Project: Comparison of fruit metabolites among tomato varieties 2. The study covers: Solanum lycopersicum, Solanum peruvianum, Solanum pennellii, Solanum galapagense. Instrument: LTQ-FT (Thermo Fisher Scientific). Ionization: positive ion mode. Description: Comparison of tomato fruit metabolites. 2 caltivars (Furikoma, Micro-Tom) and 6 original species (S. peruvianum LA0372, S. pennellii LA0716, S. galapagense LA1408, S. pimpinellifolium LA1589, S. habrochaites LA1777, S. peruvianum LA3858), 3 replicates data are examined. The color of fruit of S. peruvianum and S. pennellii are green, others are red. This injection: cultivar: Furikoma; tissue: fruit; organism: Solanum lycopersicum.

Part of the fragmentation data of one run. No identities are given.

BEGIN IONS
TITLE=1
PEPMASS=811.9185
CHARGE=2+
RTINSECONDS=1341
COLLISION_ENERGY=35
666.1685 5
666.9636 9
680.1835 21
680.9380 39
722.7630 5
723.4604 12
728.5508 4
737.1264 100
737.9694 19
789.0173 22
793.7828 7
794.5123 8
802.5754 4
995.4083 4
1066.4893 6
1067.4368 6
1164.4788 5
1165.5178 9
1166.5200 12
1222.6752 3
1223.6420 5
END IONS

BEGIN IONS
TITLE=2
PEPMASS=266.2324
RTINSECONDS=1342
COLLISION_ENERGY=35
166.0192 19
167.0782 13
174.1077 6
201.9556 56
221.0568 3
237.9355 100
248.0312 3
248.9790 15
END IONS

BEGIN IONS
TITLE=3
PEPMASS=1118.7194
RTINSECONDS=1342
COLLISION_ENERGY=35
645.7136 38
1074.3737 100
1086.0488 50
END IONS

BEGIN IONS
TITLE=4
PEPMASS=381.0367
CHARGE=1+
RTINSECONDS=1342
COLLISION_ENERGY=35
311.9723 32
312.9584 100
END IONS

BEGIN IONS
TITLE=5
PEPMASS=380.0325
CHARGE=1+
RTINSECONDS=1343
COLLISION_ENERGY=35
311.9232 100
END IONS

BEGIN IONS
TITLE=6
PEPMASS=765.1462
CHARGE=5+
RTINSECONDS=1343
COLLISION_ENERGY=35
735.7072 4
736.8038 8
738.9820 6
742.4328 7
874.3849 4
895.1646 7
898.7244 4
899.5063 27
902.2520 6
903.0966 18
916.4850 7
919.1246 12
920.9108 15
922.9548 7
923.6530 39
927.3681 12
928.0118 100
930.7068 12
1127.8500 3
1159.3850 4
1160.5737 3
1164.9752 11
1165.7336 11
1187.5992 3
1192.6790 3
1193.5116 5
1198.3560 5
1199.1243 10
1202.0791 5
1202.7578 6
END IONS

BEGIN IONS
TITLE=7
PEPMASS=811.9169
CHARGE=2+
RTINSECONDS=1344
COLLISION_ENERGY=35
666.2969 5
666.9026 8
680.1589 17
680.8282 39
681.5615 7
722.6863 5
723.4118 14
728.1384 7
736.5823 30
737.4579 100
788.9704 25
794.2692 9
1066.5310 5
1067.5867 6
1164.4988 6
1165.5652 11
1166.5182 14
1167.6377 4
1222.4943 4
1223.5347 5
END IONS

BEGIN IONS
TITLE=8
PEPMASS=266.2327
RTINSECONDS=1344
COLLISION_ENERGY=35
165.9826 8
167.1150 6
174.0353 8
195.1374 9
202.0489 52
202.8832 4
224.9146 4
238.0519 100
239.1004 4
248.0536 3
249.0068 4
258.3117 3
END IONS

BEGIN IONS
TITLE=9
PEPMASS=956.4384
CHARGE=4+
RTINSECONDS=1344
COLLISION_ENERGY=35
914.6179 3
919.0093 12
920.7488 16
923.4732 29
927.8417 48
1149.6675 3
1159.4390 6
1161.5582 5
1165.0823 12
1165.7566 3
1176.5477 3
1179.2819 3
1192.6946 9
1193.3175 7
1197.7810 3
1198.8872 34
1199.5981 9
1202.6434 4
1203.5680 14
1204.2715 7
1218.4287 5
1225.4272 6
1227.8184 3
1230.5181 16
1231.3019 22
1236.3364 52
1236.9570 100
1237.9447 3
END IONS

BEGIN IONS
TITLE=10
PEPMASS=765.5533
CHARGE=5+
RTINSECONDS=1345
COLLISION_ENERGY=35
737.0143 7
739.1304 7
742.4540 7
867.1878 4
874.4821 3
890.7589 5
895.1103 11
899.1360 9
899.7802 22
903.0462 12
916.3398 6
918.9645 9
919.9241 3
920.9379 11
923.5081 53
927.2233 15
928.0027 100
930.6304 13
1155.1030 4
1156.0151 3
1159.5417 7
1161.0737 6
1164.6947 5
1165.3882 19
1181.6064 4
1193.2368 7
1198.9073 9
1199.6458 3
1201.9672 3
1202.8816 6
END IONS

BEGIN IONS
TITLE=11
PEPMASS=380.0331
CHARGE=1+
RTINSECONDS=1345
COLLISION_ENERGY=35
311.9061 100
END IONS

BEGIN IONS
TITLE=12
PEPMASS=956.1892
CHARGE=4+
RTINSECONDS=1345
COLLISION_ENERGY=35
919.5710 4
920.6336 7
923.2753 9
923.9702 5
927.8286 42
1161.5081 4
1165.5701 6
1180.0354 5
1193.1343 11
1198.6382 15
1199.3701 14
1202.5105 3
1203.5974 11
1224.8674 6
1230.2689 6
1231.0764 14
1236.7456 100
1241.0371 3
END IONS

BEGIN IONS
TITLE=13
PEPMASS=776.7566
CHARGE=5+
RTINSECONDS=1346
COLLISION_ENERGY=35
743.1036 4
744.6768 7
746.6940 4
750.2439 15
753.8581 5
890.5975 3
894.7166 7
895.5499 4
899.4871 7
904.9815 4
908.7691 5
909.4382 10
913.7502 6
928.2785 98
929.8600 5
930.6175 7
933.2515 32
937.4648 100
938.4484 4
941.9360 55
944.9787 5
1198.8435 17
1212.0023 4
END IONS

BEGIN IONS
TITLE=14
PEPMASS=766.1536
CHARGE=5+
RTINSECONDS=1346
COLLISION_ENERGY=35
736.9506 11
739.0182 8
742.5154 8
871.3598 5
874.5444 9
891.1039 8
895.1660 19
899.0230 5
899.7508 42
902.6326 8
903.2766 24
903.9951 6
915.2396 6
916.4866 10
919.5122 15
920.7477 14
923.0469 7
923.8058 87
927.6901 100
928.3839 99
929.4916 5
930.7698 17
931.5232 6
1155.8951 6
1159.8195 5
1161.1716 5
1161.8146 5
1165.1033 20
1166.0842 14
1193.3406 9
1194.3811 4
1199.0591 18
1200.1797 5
1201.8435 5
1202.4692 10
1203.3087 6
END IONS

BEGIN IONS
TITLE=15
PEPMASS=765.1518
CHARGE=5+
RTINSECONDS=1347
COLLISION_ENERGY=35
733.4079 9
736.6334 4
737.2874 6
738.9892 8
742.6089 7
866.9286 5
870.8246 4
886.3604 4
890.8889 6
892.5934 4
895.0928 12
897.6287 4
899.4786 19
900.2785 3
903.0143 22
918.7493 8
919.4837 9
920.7845 9
921.8388 4
923.3705 38
924.1183 9
927.3171 16
928.0393 100
930.4751 6
931.1474 7
1127.2578 3
1128.0325 4
1160.8783 5
1164.7697 5
1165.4604 12
1187.3574 5
1193.0481 5
1193.6638 5
1198.7036 12
1199.3950 6
1202.2362 7
END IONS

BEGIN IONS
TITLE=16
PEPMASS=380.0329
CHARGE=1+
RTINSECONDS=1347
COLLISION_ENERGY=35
311.9760 100
END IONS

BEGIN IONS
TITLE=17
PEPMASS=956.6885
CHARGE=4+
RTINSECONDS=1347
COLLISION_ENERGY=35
899.5181 9
916.5581 11
919.0000 11
920.7304 16
923.4169 37
927.8050 72
1155.1785 4
1160.8433 3
1161.5975 6
1165.1384 9
1165.8120 4
1174.5060 4
1187.3904 9
1188.1997 3
1193.1826 19
1194.0325 3
1198.4884 11
1199.1853 41
1202.0946 5
1203.2804 9
1203.9728 12
1225.1681 5
1227.7363 6
1230.0740 4
1230.6946 16
1231.4109 15
1236.2976 77
1236.9554 100
1237.8625 4
1240.7461 6
END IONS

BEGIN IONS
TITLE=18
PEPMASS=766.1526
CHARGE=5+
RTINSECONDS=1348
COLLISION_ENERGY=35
735.7405 3
736.9554 6
738.9381 5
739.5841 5
742.5697 10
891.0225 4
895.2551 13
899.2100 9
899.9787 12
903.1641 11
914.8387 4
916.5467 5
918.7305 3
919.5807 9
920.7749 9
923.5297 37
924.3958 5
927.4919 11
928.2093 100
930.9324 15
1155.8850 3
1160.7679 3
1165.3323 9
1166.2554 3
1193.3799 5
1199.1122 8
1199.8120 5
1202.2659 5
END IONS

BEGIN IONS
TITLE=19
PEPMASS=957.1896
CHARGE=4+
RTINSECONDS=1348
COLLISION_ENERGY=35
899.3298 3
919.2165 8
920.3964 4
921.0926 9
923.0971 4
923.7720 21
927.7855 35
928.4641 16
1161.1224 5
1165.3488 10
1193.0759 7
1193.9741 6
1199.1147 26
1199.9966 8
1203.8788 9
1227.2505 3
1230.8906 15
1231.6473 7
1236.3921 31
1237.1772 100
END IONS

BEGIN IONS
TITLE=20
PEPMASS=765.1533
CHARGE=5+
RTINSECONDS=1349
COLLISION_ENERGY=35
736.7994 10
738.9257 7
742.2327 11
743.0711 4
866.9474 4
890.7490 4
895.0188 7
895.6926 5
897.8315 4
899.1693 8
899.7973 26
902.5412 7
903.1747 13
914.8290 5
915.8580 4
916.7497 7
918.9292 12
919.6016 7
920.8104 20
923.3948 59
927.6957 100
928.3582 42
930.9314 13
1121.8467 4
1127.7222 4
1161.0233 5
1165.0225 10
1165.6387 15
1176.3395 4
1187.4930 3
1188.2123 4
1193.0725 8
1198.7194 8
1199.4056 8
1202.2013 8
1202.9988 4
END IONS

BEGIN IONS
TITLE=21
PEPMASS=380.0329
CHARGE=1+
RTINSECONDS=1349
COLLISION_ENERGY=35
311.9495 100
END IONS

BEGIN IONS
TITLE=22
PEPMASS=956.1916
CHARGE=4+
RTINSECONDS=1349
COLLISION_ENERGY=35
891.0030 3
894.9125 4
899.7142 3
916.1387 3
916.7756 4
919.0009 10
920.7729 16
922.8445 4
923.5722 24
927.7842 52
1155.9333 4
1160.7859 4
1161.8308 3
1164.9521 8
1165.8094 4
1187.9679 3
1193.5250 8
1198.0059 6
1199.0931 28
1203.6431 12
1218.2886 4
1225.1344 4
1227.0981 4
1230.5867 15
1231.1932 10
1236.3353 55
1237.0056 100
1240.5808 7
END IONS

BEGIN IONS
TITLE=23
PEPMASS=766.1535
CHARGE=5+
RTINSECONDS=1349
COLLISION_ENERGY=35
736.8644 7
739.0648 4
742.4659 7
874.4540 3
891.1911 4
895.3140 13
899.6157 24
900.3394 5
903.1314 18
903.9897 4
914.9537 4
916.7213 13
919.3057 14
921.0283 13
923.5521 38
924.3651 12
927.6038 25
928.2222 100
930.9391 19
1127.8225 4
1160.3934 5
1161.4976 5
1165.4514 14
1166.1953 4
1182.7817 3
1188.0500 4
1193.1833 4
1198.8782 8
1199.7120 11
1202.5511 8
END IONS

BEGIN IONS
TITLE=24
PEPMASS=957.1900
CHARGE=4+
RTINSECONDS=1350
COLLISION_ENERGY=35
919.1616 10
920.4339 5
921.1989 8
923.3610 15
924.0942 9
927.7888 27
928.4094 14
1159.4985 3
1161.4365 4
1165.4049 6
1193.2631 3
1198.7358 15
1199.5293 24
1203.6782 16
1224.8306 4
1227.0720 7
1230.5537 4
1231.2223 16
1232.1302 3
1236.7837 100
1237.7002 26
1240.5050 4
END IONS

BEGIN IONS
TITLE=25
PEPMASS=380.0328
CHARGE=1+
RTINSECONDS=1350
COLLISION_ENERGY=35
311.9691 100
END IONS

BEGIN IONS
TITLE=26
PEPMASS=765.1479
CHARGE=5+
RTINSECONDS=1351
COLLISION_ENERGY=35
719.6069 5
726.8339 4
735.5895 7
736.9599 10
738.8443 8
742.5474 7
871.0439 5
874.2811 7
886.8721 4
891.1050 8
895.2195 12
897.5881 4
899.4993 26
900.3545 5
903.0585 11
912.1267 4
916.5402 8
918.7905 10
919.6272 11
920.5496 8
921.3026 8
923.4705 54
924.2172 11
927.4470 35
928.1878 100
930.8215 7
1159.6233 6
1160.9222 4
1164.9474 10
1165.6969 16
1187.6813 4
1193.0566 5
1193.8721 4
1199.2126 14
1201.8225 5
1202.5474 4
END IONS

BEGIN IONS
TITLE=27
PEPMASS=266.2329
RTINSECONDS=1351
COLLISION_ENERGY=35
166.0976 14
167.1204 4
174.0417 7
202.0308 52
203.0860 4
222.8757 7
238.0742 100
239.1713 3
249.1902 4
END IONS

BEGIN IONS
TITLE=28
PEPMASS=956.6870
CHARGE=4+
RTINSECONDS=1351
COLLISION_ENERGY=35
899.6429 5
912.4284 3
914.4786 3
916.4895 7
918.8207 6
919.5546 5
920.9169 15
923.4418 32
927.8190 49
1159.6011 5
1161.0842 4
1161.7400 4
1164.9775 3
1165.7500 4
1179.8013 3
1193.0330 9
1193.9810 4
1198.6428 20
1199.3394 23
1203.3197 9
1203.9679 12
1221.6433 4
1225.4266 5
1230.3474 9
1230.9578 17
1236.5480 100
1237.2397 40
END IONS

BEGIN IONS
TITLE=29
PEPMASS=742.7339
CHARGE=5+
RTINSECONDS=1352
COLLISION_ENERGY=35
716.3337 3
719.7507 5
871.1534 11
890.6182 5
892.5297 6
895.1242 21
899.4777 100
END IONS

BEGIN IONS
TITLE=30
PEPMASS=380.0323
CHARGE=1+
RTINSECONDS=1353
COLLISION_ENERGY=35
311.9742 100
END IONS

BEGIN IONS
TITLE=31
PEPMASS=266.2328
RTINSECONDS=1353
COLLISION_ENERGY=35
119.1021 3
166.0431 20
167.0960 6
174.1033 8
201.9559 65
238.0546 100
248.1035 5
249.1405 28
251.0652 3
257.0715 4
END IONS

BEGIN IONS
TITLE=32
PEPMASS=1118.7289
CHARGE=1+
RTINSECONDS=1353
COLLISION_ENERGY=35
681.3947 100
986.2494 33
1100.4504 66
END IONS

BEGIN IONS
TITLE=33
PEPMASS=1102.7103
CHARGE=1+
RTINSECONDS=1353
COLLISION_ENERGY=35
339.2210 4
340.1650 3
372.3118 6
485.2840 20
486.3093 25
487.3314 11
505.2413 6
514.2648 6
607.2649 9
608.4828 10
633.3774 3
647.2520 15
648.3382 25
665.2010 82
666.2507 100
746.4889 7
834.1820 3
892.4736 16
893.4314 9
923.5698 3
971.5111 7
989.2942 4
1044.3656 28
1084.5443 46
1085.1721 3
END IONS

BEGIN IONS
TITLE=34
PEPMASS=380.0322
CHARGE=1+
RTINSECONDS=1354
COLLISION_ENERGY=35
311.9498 100
END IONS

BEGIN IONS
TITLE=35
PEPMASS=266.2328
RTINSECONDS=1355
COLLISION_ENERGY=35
166.0530 4
167.0948 6
174.0549 8
195.2030 7
202.0646 49
238.0408 100
248.2723 8
249.0760 5
END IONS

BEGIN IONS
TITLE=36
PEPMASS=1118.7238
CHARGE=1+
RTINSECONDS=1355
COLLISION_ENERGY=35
517.3362 100
953.1289 30
1005.1401 33
END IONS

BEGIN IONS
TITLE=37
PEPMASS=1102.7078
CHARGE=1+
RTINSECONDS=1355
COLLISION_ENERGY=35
339.2822 8
485.2169 16
486.3189 18
487.1316 12
504.4803 5
537.5051 5
607.2743 5
608.2637 11
633.3806 3
638.4882 4
647.1914 14
648.3348 33
665.2872 83
666.3699 100
834.2964 4
874.3429 4
891.6974 4
892.4811 10
893.4272 10
971.1367 6
989.4336 4
1044.4358 30
1074.3312 3
1084.4866 42
END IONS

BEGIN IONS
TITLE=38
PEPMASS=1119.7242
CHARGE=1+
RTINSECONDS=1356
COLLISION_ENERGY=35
525.4804 57
981.9001 80
986.7000 100
987.9333 69
1025.3809 69
1069.3208 15
1087.0288 15
END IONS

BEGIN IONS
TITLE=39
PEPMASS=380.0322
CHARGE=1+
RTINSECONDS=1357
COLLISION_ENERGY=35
311.9561 100
END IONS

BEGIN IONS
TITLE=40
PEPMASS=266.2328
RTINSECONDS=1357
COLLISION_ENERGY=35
166.0941 12
167.1211 12
174.0444 9
195.0146 8
202.1095 57
203.0616 3
222.8881 10
237.9048 100
238.9498 5
248.1309 4
249.2184 4
END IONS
